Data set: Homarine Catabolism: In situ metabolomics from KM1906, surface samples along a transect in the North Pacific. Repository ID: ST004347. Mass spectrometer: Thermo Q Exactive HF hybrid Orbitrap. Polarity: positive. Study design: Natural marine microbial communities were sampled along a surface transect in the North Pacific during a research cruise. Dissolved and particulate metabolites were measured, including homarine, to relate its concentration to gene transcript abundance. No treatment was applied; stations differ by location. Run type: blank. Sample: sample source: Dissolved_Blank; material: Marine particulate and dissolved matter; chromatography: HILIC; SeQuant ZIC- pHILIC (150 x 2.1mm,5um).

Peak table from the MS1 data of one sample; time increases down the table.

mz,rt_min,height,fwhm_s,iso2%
120.056,16.56,6.9e4,13,-
69.045,16.56,5.0e4,10,-
107.061,16.56,4.2e4,7,-
70.041,16.56,3.1e4,18,-
136.062,16.56,3.0e4,20,-
73.040,16.56,2.8e4,29,-
106.066,16.56,2.5e4,21,-
227.260,16.56,2.2e4,76,-
105.070,16.56,1.7e4,46,-
96.056,16.58,5.8e4,16,-
123.056,16.58,5.2e4,10,-
97.051,16.58,2.5e4,9,-
240.069,16.58,2.1e4,7,-
135.067,16.58,2.1e4,14,-
86.097,16.58,2.1e4,27,-
151.097,16.58,1.7e4,113,-
232.114,16.58,1.7e4,49,-
108.056,16.58,1.7e4,47,-
170.118,16.58,1.7e4,12,-
577.871,16.58,1.6e4,29,-
195.138,16.58,1.5e4,15,-
369.135,16.58,1.5e4,13,-
84.045,16.58,1.4e4,20,-
318.939,16.60,4.6e4,172,-
106.972,16.60,2.4e4,34,-
109.076,16.60,1.8e4,32,-
121.101,16.60,1.6e4,76,-
77.039,16.61,4.9e4,37,-
73.077,16.61,2.0e4,31,-
136.076,16.61,1.7e4,67,-
241.003,16.61,1.5e4,88,-
334.090,16.63,1.8e4,90,-
303.903,16.63,1.7e4,44,-
100.051,16.64,1.7e4,30,-
213.077,16.66,2.2e4,31,-
249.185,16.66,1.9e4,18,-
227.256,16.66,1.4e4,6,-
362.929,16.67,2.4e4,177,-
547.916,16.67,2.1e4,29,-
108.045,16.67,2.0e4,28,-
82.053,16.67,1.7e4,55,-
230.175,16.67,1.7e4,74,-
186.912,16.67,1.7e4,18,-
202.180,16.67,1.6e4,16,-
357.973,16.69,1.9e4,141,-
128.071,16.69,1.5e4,10,-
103.087,16.70,2.2e4,29,-
556.842,16.70,1.5e4,13,-
423.869,16.70,1.5e4,5,-
280.163,16.70,1.4e4,9,-
211.062,16.72,1.8e4,18,-
656.845,16.72,1.4e4,10,-
151.097,16.74,1.6e4,20,-
484.871,16.74,1.5e4,9,-
218.984,16.74,1.4e4,15,-
479.863,16.75,3.8e4,74,-
208.127,16.75,1.9e4,20,-
169.086,16.75,1.5e4,65,-
125.108,16.78,1.6e4,38,-
209.154,16.80,1.9e4,29,-
252.046,16.80,1.8e4,22,-
421.873,16.80,1.7e4,132,-
352.909,16.80,1.4e4,8,-
457.880,16.81,3.1e4,159,-
473.897,16.81,2.7e4,18,-
277.098,16.81,2.1e4,74,-
333.056,16.81,1.7e4,87,-
207.018,16.81,1.7e4,5,-
379.902,16.81,1.7e4,37,-
216.159,16.81,1.7e4,54,-
203.956,16.83,7.2e4,160,-
244.933,16.83,3.8e4,148,-
266.915,16.83,1.8e4,57,-
212.212,16.83,1.4e4,69,-
140.107,16.83,1.4e4,38,-
119.062,16.83,1.4e4,16,-
109.065,16.85,1.7e4,115,-
158.118,16.85,1.4e4,5,-
344.892,16.86,2.9e4,87,-
101.079,16.88,1.5e4,72,-
468.942,16.89,1.5e4,39,-
121.029,16.89,1.4e4,6,-
416.373,16.89,1.4e4,19,-
136.950,16.91,4.5e4,114,-
78.956,16.91,3.7e4,83,-
227.256,16.91,1.7e4,17,-
180.102,16.91,1.6e4,12,-
81.070,16.91,1.4e4,25,-
382.877,16.92,6.8e4,180,-
186.149,16.92,1.8e4,65,-
321.914,16.94,2.9e4,68,-
135.067,16.94,1.6e4,67,-
471.935,16.94,1.5e4,13,-
77.039,16.97,3.8e4,41,-
124.041,16.97,2.0e4,42,-
373.949,16.97,1.7e4,19,-
202.933,17.00,2.4e4,61,-
275.928,17.00,2.3e4,27,-
420.332,17.00,2.0e4,45,-
170.118,17.00,1.6e4,8,-
384.403,17.02,1.8e4,45,-
127.112,17.02,1.7e4,109,-
513.946,17.02,1.6e4,19,-
418.895,17.02,1.4e4,40,-
482.837,17.03,2.8e4,42,-
356.280,17.03,1.9e4,17,-
383.877,17.03,1.9e4,88,-
139.075,17.03,1.8e4,146,-
200.201,17.03,1.6e4,9,-
172.133,17.03,1.4e4,13,-
423.904,17.05,1.4e4,23,-
294.972,17.08,2.1e4,60,-
360.181,17.08,1.7e4,25,-
506.853,17.09,1.8e4,73,-
357.973,17.09,1.6e4,38,-
381.880,17.11,2.1e4,58,-
208.127,17.11,1.9e4,38,-
213.279,17.11,1.6e4,63,-
314.147,17.11,1.4e4,4,-
100.051,17.13,1.5e4,23,-
229.199,17.13,1.4e4,32,-
480.860,17.14,1.7e4,55,-
202.144,17.14,1.7e4,31,-
604.821,17.14,1.5e4,48,-
315.921,17.16,2.2e4,71,-
351.938,17.16,1.7e4,91,-
185.154,17.16,1.5e4,47,-
122.007,17.17,3.9e4,84,-
126.092,17.17,1.5e4,16,-
416.862,17.17,1.5e4,25,-
101.079,17.17,1.5e4,9,-
75.094,17.17,1.5e4,12,-
227.256,17.19,1.7e4,23,-
195.122,17.19,1.5e4,23,-
104.107,17.19,1.4e4,23,-
303.903,17.19,1.4e4,14,-
678.827,17.19,1.4e4,16,-
300.885,17.22,4.5e4,89,-
211.170,17.22,1.5e4,39,-
197.154,17.25,1.7e4,33,-
560.814,17.25,1.7e4,9,-
184.920,17.25,1.4e4,13,-
179.064,17.27,1.5e4,24,-
84.045,17.27,1.5e4,15,-
596.879,17.31,1.6e4,31,-
129.957,17.35,2.1e4,117,-
280.900,17.35,2.0e4,65,-
422.869,17.36,5.1e4,184,-
378.863,17.36,2.0e4,27,-
111.117,17.36,1.7e4,15,-
233.123,17.36,1.5e4,19,-
537.166,17.36,1.4e4,6,-
182.027,17.36,1.4e4,38,-
240.918,17.38,3.8e4,185,-
138.091,17.38,1.4e4,14,-
193.002,17.39,2.0e4,61,-
323.910,17.39,1.9e4,25,-
229.199,17.41,1.5e4,22,-
200.968,17.44,1.8e4,43,-
101.079,17.44,1.5e4,11,-
207.018,17.46,1.6e4,34,-
84.058,17.46,1.6e4,49,-
298.902,17.47,1.6e4,21,-
250.892,17.47,1.5e4,14,-
122.007,17.49,3.2e4,19,-
208.935,17.49,3.0e4,23,-
242.907,17.49,2.2e4,45,-
124.041,17.49,1.6e4,39,-
334.090,17.49,1.6e4,20,-
117.066,17.49,1.5e4,18,-
218.936,17.50,6.6e4,188,-
268.893,17.50,3.6e4,75,-
274.894,17.50,2.0e4,19,-
304.937,17.50,1.5e4,39,-
468.942,17.50,1.5e4,7,-
186.944,17.52,2.9e4,73,-
356.280,17.52,1.7e4,35,-
212.936,17.52,1.5e4,36,-
230.916,17.52,1.4e4,55,-
279.903,17.53,1.6e4,26,-
379.902,17.55,1.7e4,12,-
143.011,17.55,1.6e4,9,-
484.870,17.55,1.4e4,7,-
220.925,17.57,4.8e4,113,-
164.930,17.57,4.3e4,96,-
356.881,17.57,3.6e4,186,-
186.953,17.57,2.2e4,38,-
214.984,17.57,1.6e4,39,-
296.918,17.57,1.6e4,81,-
176.962,17.57,1.5e4,12,-
423.869,17.57,1.4e4,10,-
142.948,17.58,6.0e4,178,-
274.910,17.58,2.2e4,55,-
115.087,17.58,2.0e4,30,-
186.912,17.58,1.7e4,36,-
452.881,17.60,2.5e4,57,-
375.938,17.60,2.1e4,29,-
447.347,17.63,1.4e4,34,-
120.972,17.64,3.0e4,59,-
188.128,17.64,2.0e4,111,-
159.065,17.64,1.9e4,119,-
77.039,17.66,3.4e4,5,-
172.097,17.66,1.5e4,17,-
218.984,17.66,1.4e4,27,-
172.116,17.68,1.8e4,96,-
154.086,17.68,1.6e4,8,-
102.034,17.68,1.5e4,9,-
211.169,17.69,1.5e4,23,-
72.045,17.71,1.7e4,27,-
84.045,17.71,1.4e4,8,-
81.070,17.72,1.5e4,42,-
121.101,17.72,1.4e4,13,-
151.097,17.74,1.7e4,20,-
522.817,17.75,1.4e4,17,-
662.769,17.77,2.5e4,33,-
302.991,17.77,2.1e4,15,-
212.165,17.77,1.9e4,141,-
111.039,17.77,1.5e4,19,-
140.107,17.77,1.4e4,32,-
352.937,17.78,2.3e4,19,-
240.142,17.78,2.2e4,31,-
99.067,17.78,2.0e4,83,-
462.147,17.78,1.9e4,29,-
166.064,17.78,1.8e4,36,-
602.747,17.80,4.1e4,14,-
298.959,17.80,3.8e4,13,-
788.810,17.80,3.6e4,9,-
344.929,17.80,3.0e4,14,-
808.632,17.80,2.7e4,10,-
579.781,17.80,2.1e4,10,-
531.885,17.80,1.9e4,11,-
170.154,17.80,1.8e4,162,-
484.832,17.80,1.7e4,24,-
232.114,17.80,1.6e4,33,-
547.845,17.81,5.1e4,10,-
319.880,17.81,3.9e4,18,-
592.836,17.81,3.6e4,11,-
569.827,17.81,3.6e4,14,-
276.964,17.81,2.5e4,14,-
521.818,17.81,2.5e4,10,-
540.739,17.81,2.2e4,12,-
303.903,17.81,2.0e4,63,-
82.053,17.81,1.8e4,51,-
182.027,17.81,1.6e4,48,-
157.086,17.81,1.6e4,29,-
206.140,17.81,1.6e4,29,-
754.758,17.83,6.2e4,9,-
278.862,17.83,6.0e4,17,-
542.890,17.83,4.7e4,12,-
803.677,17.83,4.0e4,11,-
516.863,17.83,3.0e4,12,-
576.806,17.83,2.9e4,10,-
574.825,17.83,2.7e4,11,-
759.713,17.83,2.7e4,9,-
211.097,17.83,2.6e4,33,-
227.256,17.83,2.1e4,46,-
365.952,17.83,1.6e4,13,-
115.087,17.83,1.5e4,10,-
793.766,17.85,5.5e4,9,-
597.791,17.85,4.6e4,14,-
535.780,17.85,3.4e4,10,-
363.844,17.85,3.2e4,21,-
366.911,17.85,3.1e4,14,-
357.892,17.85,2.9e4,18,-
562.720,17.85,2.8e4,12,-
423.915,17.85,2.3e4,20,-
603.743,17.85,2.2e4,13,-
557.762,17.85,1.8e4,5,-
166.050,17.85,1.7e4,64,-
255.116,17.85,1.5e4,14,-
400.900,17.85,1.5e4,15,-
490.893,17.85,1.5e4,14,-
781.695,17.86,5.9e4,10,-
771.784,17.86,5.1e4,9,-
786.651,17.86,2.6e4,11,-
258.930,17.86,2.6e4,15,-
103.087,17.86,2.5e4,12,-
495.849,17.86,2.1e4,18,-
153.127,17.86,1.8e4,15,-
124.097,17.86,1.7e4,51,-
368.827,17.86,1.6e4,29,-
89.060,17.86,1.6e4,203,-
798.721,17.88,5.8e4,11,-
264.893,17.88,4.4e4,16,-
624.729,17.88,3.4e4,13,-
590.715,17.88,3.0e4,15,-
136.076,17.88,2.0e4,25,-
517.862,17.88,1.9e4,16,-
156.102,17.88,1.5e4,12,-
125.107,17.88,1.4e4,26,-
214.905,17.88,1.4e4,78,-
341.862,17.89,4.7e4,20,-
581.761,17.89,2.8e4,12,-
425.856,17.89,2.3e4,20,-
178.123,17.89,1.9e4,50,-
129.091,17.89,1.9e4,233,-
359.872,17.89,1.9e4,15,-
439.884,17.89,1.8e4,8,-
124.041,17.89,1.8e4,19,-
126.092,17.89,1.5e4,41,-
830.614,17.89,1.5e4,7,-
213.279,17.89,1.4e4,49,-
385.923,17.89,1.4e4,18,-
562.810,17.91,3.0e4,20,-
520.355,17.91,2.4e4,18,-
286.874,17.91,2.3e4,19,-
544.799,17.91,2.3e4,29,-
76.059,17.91,1.6e4,15,-
404.871,17.91,1.6e4,20,-
635.831,17.91,1.4e4,7,-
539.843,17.91,1.4e4,15,-
369.861,17.92,2.5e4,23,-
640.786,17.92,2.4e4,23,-
403.874,17.92,1.8e4,17,-
202.180,17.92,1.8e4,10,-
105.070,17.92,1.7e4,25,-
169.086,17.92,1.6e4,130,-
213.077,17.92,1.4e4,20,-
81.070,17.92,1.4e4,20,-
172.133,17.92,1.4e4,8,-
322.826,17.94,3.3e4,26,-
381.854,17.94,2.6e4,20,-
384.829,17.95,4.3e4,20,-
584.791,17.95,2.7e4,28,-
215.164,17.95,1.9e4,26,-
216.159,17.95,1.7e4,40,-
197.154,17.95,1.6e4,52,-
480.818,17.97,2.6e4,26,-
133.101,17.97,1.4e4,5,-
289.248,18.00,1.4e4,31,-
218.984,18.02,1.4e4,19,-
173.081,18.03,1.5e4,5,-
300.928,18.05,1.7e4,78,-
229.199,18.05,1.5e4,31,-
404.859,18.06,1.5e4,13,-
390.964,18.08,2.2e4,22,-
148.112,18.08,1.9e4,84,-
323.910,18.08,1.4e4,24,-
500.890,18.09,1.7e4,11,-
84.045,18.11,1.6e4,58,-
124.097,18.11,1.5e4,7,-
477.869,18.11,1.5e4,17,-
395.920,18.14,3.7e4,79,-
213.160,18.16,2.7e4,13,-
241.059,18.16,1.4e4,9,-
552.871,18.17,2.0e4,124,-
241.003,18.17,1.5e4,29,-
476.891,18.19,1.6e4,15,-
504.862,18.19,1.5e4,17,-
139.050,18.19,1.5e4,7,-
440.906,18.20,1.6e4,24,-
416.374,18.20,1.5e4,6,-
421.873,18.22,1.4e4,14,-
69.045,18.25,4.1e4,21,-
122.060,18.25,2.3e4,102,-
108.045,18.25,1.9e4,35,-
136.076,18.25,1.8e4,22,-
105.070,18.25,1.8e4,19,-
124.042,18.25,1.8e4,37,-
85.051,18.27,6.4e4,10,-
159.022,18.27,3.1e4,9,-
107.061,18.27,2.8e4,8,-
86.097,18.27,2.7e4,15,-
392.960,18.27,2.3e4,78,-
144.081,18.27,2.2e4,12,-
484.836,18.27,2.1e4,12,-
106.066,18.27,1.9e4,8,-
174.113,18.27,1.8e4,129,-
135.067,18.27,1.8e4,50,-
120.081,18.27,1.5e4,12,-
96.056,18.28,5.1e4,21,-
442.814,18.28,2.4e4,13,-
70.041,18.28,2.2e4,13,-
462.855,18.28,2.1e4,11,-
362.929,18.28,2.1e4,59,-
210.196,18.28,1.6e4,6,-
437.859,18.28,1.5e4,5,-
97.051,18.30,2.4e4,19,-
456.883,18.30,2.2e4,44,-
249.185,18.30,2.0e4,155,-
227.255,18.30,1.9e4,42,-
101.079,18.30,1.8e4,35,-
157.122,18.30,1.6e4,60,-
128.071,18.30,1.6e4,12,-
240.142,18.30,1.5e4,6,-
120.056,18.31,3.9e4,32,-
420.832,18.31,2.3e4,13,-
387.912,18.31,2.3e4,10,-
136.062,18.31,2.2e4,38,-
213.077,18.31,1.9e4,41,-
166.064,18.31,1.8e4,165,-
334.090,18.31,1.7e4,71,-
379.901,18.31,1.6e4,12,-
339.903,18.31,1.6e4,7,-
84.058,18.31,1.6e4,18,-
142.086,18.31,1.4e4,14,-
408.800,18.33,3.7e4,11,-
115.050,18.33,2.1e4,23,-
209.154,18.33,1.9e4,25,-
93.041,18.33,1.4e4,17,-
